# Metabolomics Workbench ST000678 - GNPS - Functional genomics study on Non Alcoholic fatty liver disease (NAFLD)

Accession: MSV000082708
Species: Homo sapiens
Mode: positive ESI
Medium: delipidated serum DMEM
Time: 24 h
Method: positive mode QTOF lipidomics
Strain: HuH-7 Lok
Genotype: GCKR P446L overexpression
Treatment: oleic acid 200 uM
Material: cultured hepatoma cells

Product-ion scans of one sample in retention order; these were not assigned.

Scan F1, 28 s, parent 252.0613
252.0646/1000
235.1673/524
235.0993/202
119.0482/118
101.0593/111
179.1115/78
217.1156/64
217.1428/57
210.1611/49
217.1277/43
216.1544/43
151.0811/42
168.1087/38
234.0955/37

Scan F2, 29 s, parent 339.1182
222.1839/1000
240.1972/646
278.9529/444
267.1508/325
311.1414/308
226.1235/275
257.2263/267
219.0220/256
98.9769/250
209.0571/231
279.1700/220
194.1937/184
311.1255/166
59.0645/164

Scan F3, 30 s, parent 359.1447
359.1441/1000
277.0811/219
261.1110/84
271.0906/59
301.1367/43
277.1310/37
342.0914/35
277.1685/34
299.1523/31
342.1960/29
216.9912/28
341.1867/27
172.9594/23
276.9044/21

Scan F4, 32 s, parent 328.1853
328.1870/1000
269.1130/345
223.0710/246
311.1611/186
195.0391/24
224.0538/24
241.0788/14
293.2091/14
134.0226/9
268.2631/9
98.0247/8
197.0989/7
253.1842/7
88.1123/6

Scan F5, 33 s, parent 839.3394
453.1666/1000
425.1357/347
839.3397/140

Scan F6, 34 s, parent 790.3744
387.1799/1000
404.2062/627
790.3792/382
605.5490/237
376.3572/149
454.1728/114
453.1676/109
415.2119/62
267.1209/56
105.0689/42
437.1889/38
432.2439/34
376.2393/30
121.0634/29

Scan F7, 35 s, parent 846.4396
415.2110/1000
432.2380/524
846.4427/244
119.0853/111
281.1387/79
135.0801/35
397.1994/25
295.1165/23
413.8921/10

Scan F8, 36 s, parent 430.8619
133.0639/1000
297.1326/910
279.1227/167
413.1808/55
415.2064/47
151.0734/45
105.0698/44
414.1947/41
129.0523/39
111.0423/30
147.0633/28
415.2227/26
281.1335/24
395.2849/23

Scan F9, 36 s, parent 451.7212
416.3279/1000
433.3398/446
341.2708/396
434.3513/335
434.3264/307
137.1031/94
434.3091/84
196.1629/75
119.0833/59
406.2733/54
380.3069/52
211.0733/39

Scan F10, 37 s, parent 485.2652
485.2612/1000
71.0613/269
425.1382/30
417.2072/21
450.3503/20
283.1778/18
483.7069/17
284.1805/14
467.3030/10
468.3786/9
89.0611/8
468.2803/8
101.0589/7
468.3394/7

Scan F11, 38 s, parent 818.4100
415.2119/1000
432.2393/545
818.4086/404
387.1792/258
404.2073/140
119.0848/99
281.1406/47
135.0788/31
404.2563/27
397.1997/23
267.1239/22
105.0687/12
295.1186/11

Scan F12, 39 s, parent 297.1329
133.0648/1000
297.1357/548
150.0267/348
149.0235/317
280.1638/157
279.1244/112
105.0694/79
206.0888/62
205.0868/40
279.2308/39
151.0757/28
279.1953/23
69.0362/22
122.0291/22
